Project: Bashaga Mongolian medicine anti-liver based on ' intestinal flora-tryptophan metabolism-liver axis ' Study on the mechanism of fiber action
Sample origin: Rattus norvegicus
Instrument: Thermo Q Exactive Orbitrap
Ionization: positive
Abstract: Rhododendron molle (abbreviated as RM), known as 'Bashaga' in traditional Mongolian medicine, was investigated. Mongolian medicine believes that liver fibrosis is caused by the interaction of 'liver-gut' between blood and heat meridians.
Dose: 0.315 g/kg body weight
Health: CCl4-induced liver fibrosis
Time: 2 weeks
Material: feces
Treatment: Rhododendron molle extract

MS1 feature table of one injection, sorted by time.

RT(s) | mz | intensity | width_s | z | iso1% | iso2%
571 | 410.3860 | 2.8e5 | 58 | - | - | -
571 | 483.3082 | 2.3e5 | 22 | - | - | -
571 | 203.9710 | 2.2e5 | 48 | - | - | -
574 | 593.3322 | 2.6e6 | 11 | 1 | 34 | -
574 | 697.5214 | 2.2e6 | 9 | 1 | 45 | -
574 | 485.3563 | 1.7e6 | 11 | 2 | 47 | -
574 | 499.3237 | 1.7e6 | 9 | 1 | 30 | -
574 | 310.2738 | 1.3e6 | 11 | - | - | -
574 | 675.5395 | 1.3e6 | 9 | - | - | -
574 | 592.3249 | 1.2e6 | 9 | - | - | -
574 | 263.1576 | 7.0e5 | 9 | - | - | -
574 | 487.8335 | 6.8e5 | 7 | - | - | -
574 | 403.2831 | 4.5e5 | 9 | - | - | -
574 | 615.3144 | 3.9e5 | 15 | - | - | -
574 | 519.4044 | 3.8e5 | 13 | - | - | -
574 | 476.8416 | 3.7e5 | 9 | - | - | -
574 | 825.5355 | 3.1e5 | 22 | 2 | 129 | -
574 | 869.5621 | 2.7e5 | 26 | 2 | 127 | -
574 | 850.0245 | 2.4e5 | 22 | 2 | 68 | -
576 | 433.3673 | 1.3e6 | 9 | - | - | -
576 | 465.8203 | 8.6e5 | 9 | - | - | -
576 | 347.2190 | 8.5e5 | 9 | - | - | -
576 | 307.2265 | 5.9e5 | 20 | - | - | -
576 | 325.2372 | 5.5e5 | 11 | - | - | -
576 | 359.2013 | 3.1e5 | 15 | - | - | -
576 | 508.3396 | 3.1e5 | 9 | - | - | -
576 | 430.3394 | 2.9e5 | 13 | - | - | -
576 | 828.0126 | 2.3e5 | 15 | - | - | -
578 | 396.2040 | 2.4e6 | 13 | - | - | -
578 | 309.2421 | 2.3e6 | 11 | - | - | -
578 | 424.3270 | 2.3e6 | 13 | - | - | -
578 | 245.2261 | 2.1e6 | 9 | - | - | -
578 | 321.2398 | 2.0e6 | 9 | - | - | -
578 | 277.2160 | 1.6e6 | 13 | 1 | 19 | -
578 | 457.3668 | 1.2e6 | 15 | 1 | 32 | -
578 | 394.2035 | 7.0e5 | 9 | - | - | -
578 | 429.2820 | 6.2e5 | 11 | - | - | -
578 | 454.8292 | 4.6e5 | 9 | - | - | -
578 | 803.5224 | 4.3e5 | 30 | - | - | -
578 | 179.1431 | 3.8e5 | 13 | - | - | -
578 | 165.1275 | 3.6e5 | 9 | - | - | -
578 | 125.1327 | 3.0e5 | 11 | - | - | -
578 | 781.5087 | 2.9e5 | 15 | 2 | 119 | -
578 | 805.9997 | 2.2e5 | 20 | 2 | 95 | -
578 | 151.1117 | 1.9e5 | 28 | - | - | -
580 | 399.3255 | 2.0e6 | 17 | 1 | 30 | -
580 | 381.3513 | 1.7e6 | 54 | 1 | 30 | -
580 | 443.8068 | 1.0e6 | 9 | - | - | -
580 | 441.8311 | 8.9e5 | 9 | - | - | -
580 | 468.3785 | 8.1e5 | 9 | - | - | -
580 | 864.6237 | 7.4e5 | 9 | - | - | -
580 | 546.3527 | 6.2e5 | 11 | - | - | -
580 | 432.8163 | 5.8e5 | 17 | 2 | 69 | -
580 | 453.3347 | 5.2e5 | 6 | - | - | -
580 | 363.2889 | 3.8e5 | 11 | - | - | -
580 | 759.9975 | 2.4e5 | 26 | - | - | -
580 | 306.2426 | 2.2e5 | 13 | - | - | -
582 | 380.3003 | 1.9e6 | 11 | - | - | -
582 | 820.5976 | 1.9e6 | 11 | 1 | 47 | -
582 | 346.2771 | 1.4e6 | 6 | - | - | -
582 | 368.2591 | 1.3e6 | 6 | - | - | -
582 | 417.3360 | 1.1e6 | 11 | 1 | 37 | -
582 | 344.3157 | 1.0e6 | 15 | - | - | -
582 | 323.2215 | 9.1e5 | 9 | - | - | -
582 | 421.7939 | 8.5e5 | 11 | - | - | -
582 | 419.3151 | 6.8e5 | 9 | - | - | -
582 | 255.0837 | 6.5e5 | 6 | - | - | -
582 | 341.3048 | 6.4e5 | 13 | - | - | -
582 | 410.8029 | 5.2e5 | 9 | - | - | -
582 | 249.2576 | 4.2e5 | 9 | - | - | -
582 | 345.2037 | 3.9e5 | 24 | - | - | -
582 | 267.2680 | 3.7e5 | 11 | - | - | -
582 | 471.3091 | 3.3e5 | 11 | - | - | -
582 | 242.2477 | 3.2e5 | 17 | - | - | -
584 | 399.3580 | 6.6e5 | 11 | - | - | -
584 | 421.3399 | 6.6e5 | 15 | - | - | -
584 | 467.3130 | 3.9e5 | 9 | - | - | -
584 | 597.4122 | 3.9e5 | 9 | - | - | -
584 | 324.2530 | 3.1e5 | 13 | - | - | -
587 | 439.3204 | 2.3e6 | 11 | 1 | 31 | -
587 | 355.2816 | 2.1e6 | 9 | - | - | -
587 | 300.2894 | 1.5e6 | 9 | - | - | -
587 | 411.3255 | 1.3e6 | 28 | 1 | 33 | -
587 | 165.0911 | 8.8e5 | 13 | - | - | -
587 | 501.3396 | 7.7e5 | 7 | - | - | -
587 | 112.5200 | 6.1e5 | 45 | - | - | -
587 | 358.2948 | 5.6e5 | 11 | - | - | -
587 | 479.2766 | 5.5e5 | 13 | - | - | -
587 | 781.5305 | 5.2e5 | 9 | - | - | -
587 | 595.3965 | 4.1e5 | 9 | - | - | -
587 | 484.3517 | 3.6e5 | 9 | - | - | -
587 | 595.4536 | 3.6e5 | 9 | - | - | -
587 | 255.2105 | 3.1e5 | 78 | - | - | -
587 | 403.2458 | 2.5e5 | 80 | - | - | -
587 | 715.9716 | 2.4e5 | 15 | - | - | -
587 | 445.2768 | 2.0e5 | 85 | - | - | -
589 | 405.3512 | 2.4e6 | 11 | 1 | 28 | -
589 | 420.3105 | 2.1e6 | 7 | - | - | -
589 | 217.1950 | 2.0e6 | 9 | - | - | -
589 | 497.3600 | 1.8e6 | 22 | 1 | 44 | -
